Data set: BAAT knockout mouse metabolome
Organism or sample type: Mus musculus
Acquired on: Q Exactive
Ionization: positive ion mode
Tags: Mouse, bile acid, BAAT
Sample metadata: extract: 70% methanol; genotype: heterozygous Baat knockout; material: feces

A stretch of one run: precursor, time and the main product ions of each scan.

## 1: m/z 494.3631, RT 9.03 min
Peak m/z	I(rel)
494.3642	999
436.2809	83
434.3087	112
298.2155	92
296.2015	126
268.1700	106
254.1540	88
253.1467	100
252.1374	84
240.1370	87
226.1229	130
217.1468	84
202.1239	97
188.1073	97
95.0854	104
93.0699	195
81.0698	100
79.0542	156
